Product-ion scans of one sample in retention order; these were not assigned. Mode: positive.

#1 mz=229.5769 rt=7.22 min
**+++, 30-100%** 105.033, 197.012, 215.022
**++, 5-30%** 160.990, 163.074, 179.002, 202.015
**+, 0-5%** 106.038, 198.013

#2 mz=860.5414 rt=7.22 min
**+++, 30-100%** 860.541
**++, 5-30%** 164.112, 185.132, 291.238, 310.660, 364.312, 365.134, 431.182, 435.892, 441.266, 515.176, 515.211, 517.184, 517.251, 519.257, 546.721, 574.727, 582.269, 687.921, 856.570, 857.530
**+, 0-5%** 180.894, 211.113, 219.117, 321.190, 321.253, 402.203, 493.249, 515.298, 515.711, 542.235, 543.356, 688.266, 713.924, 727.452, 858.492

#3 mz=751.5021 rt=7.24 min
**+++, 30-100%** 177.110, 409.160, 411.126, 749.501
**++, 5-30%** 133.086, 163.072, 175.129, 191.111, 199.116, 211.128, 212.137, 221.136, 230.160, 235.133, 253.144, 261.214, 276.158, 287.236, 288.237, 289.244, 291.229, 327.193, 338.167, 339.189, 362.124, 362.228, 365.135, 385.227, 407.174, 407.278, 409.216, 410.164, 412.135, 433.753, 603.334, 742.971

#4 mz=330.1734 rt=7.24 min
**+++, 30-100%** 149.059
**++, 5-30%** 95.085, 105.033, 163.073, 199.047, 239.076, 257.119, 265.133, 279.107, 283.138
**+, 0-5%** 247.118

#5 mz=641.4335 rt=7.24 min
**+++, 30-100%** 133.087, 163.072, 365.136, 639.403
**++, 5-30%** 89.058, 165.090, 167.103, 175.097, 177.106, 178.116, 188.100, 219.121, 232.118, 255.164, 261.222, 276.239, 283.175, 288.245, 295.240, 299.187, 305.247, 309.198, 317.209, 331.265, 340.186, 341.192, 348.107, 351.209, 366.133, 367.163, 369.211, 451.224, 627.463, 635.899, 639.288, 641.430

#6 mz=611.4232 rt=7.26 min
**+++, 30-100%** 317.207
**++, 5-30%** 318.209, 335.206, 353.216
**+, 0-5%** 365.140

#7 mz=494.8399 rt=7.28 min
**+++, 30-100%** 89.059, 133.084, 177.111, 221.137, 241.216
**++, 5-30%** 105.034, 117.087, 155.100, 163.068, 175.123, 175.147, 227.241, 233.176, 239.147, 283.173, 289.161, 331.225, 333.185, 350.173, 357.098, 365.136, 377.209, 441.269, 459.389, 469.343, 472.273, 475.106, 481.254, 493.100

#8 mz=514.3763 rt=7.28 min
**+++, 30-100%** 133.085, 177.112
**++, 5-30%** 89.058, 105.042, 111.116, 127.108, 131.071, 134.086, 146.094, 151.151, 163.083, 166.084, 168.104, 173.077, 178.113, 188.104, 221.134, 232.129, 283.171, 284.099, 289.167, 309.182, 309.209, 327.203, 354.130, 365.142, 370.120, 399.111, 455.310, 495.406, 496.393, 497.224, 503.144, 504.279, 512.801

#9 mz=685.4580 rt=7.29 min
**+++, 30-100%** 683.432
**++, 5-30%** 133.085
**+, 0-5%** 177.111, 341.261, 366.138

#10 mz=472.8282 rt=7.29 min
**+++, 30-100%** 89.057, 117.090, 121.067, 133.086, 177.112, 221.136, 419.228, 471.137, 471.309
**++, 5-30%** 85.111, 105.032, 169.104, 195.090, 205.145, 212.945, 214.133, 221.086, 259.156, 265.166, 279.703, 280.161, 283.178, 291.163, 293.233, 331.176, 351.187, 365.141, 387.277, 399.106, 411.128, 450.334, 460.291

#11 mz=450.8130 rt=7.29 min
**+++, 30-100%** 89.059, 121.109, 133.086, 149.060, 163.079, 175.035, 177.110, 189.108, 191.099, 239.064, 239.108, 241.214, 242.217, 283.094, 321.121, 335.190, 351.173, 369.194, 375.194, 383.135, 387.153, 413.316
**++, 5-30%** 109.101, 111.116, 155.096, 161.033, 201.165, 279.209, 282.229, 337.205, 353.216, 362.663, 393.221, 421.295, 448.253, 449.281

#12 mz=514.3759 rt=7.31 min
**+++, 30-100%** 89.058, 133.085, 177.111
**++, 5-30%** 85.100, 105.036, 111.075, 161.112, 163.077, 169.193, 175.097, 183.211, 190.113, 221.135, 225.130, 233.076, 283.186, 289.160, 301.105, 306.263, 327.197, 331.174, 349.171, 365.126, 373.712, 375.194, 393.202, 412.714, 442.316, 463.255, 481.256, 495.251, 495.384, 503.292, 511.335

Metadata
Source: Homo sapiens
Acquired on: maXis
Study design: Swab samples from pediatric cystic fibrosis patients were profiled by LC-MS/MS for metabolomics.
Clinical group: pediatric cystic fibrosis
Method: maXis LC-MS/MS
Title: Pediatric CF samples
Tags: Cystic fibrosis, pediatric
MassIVE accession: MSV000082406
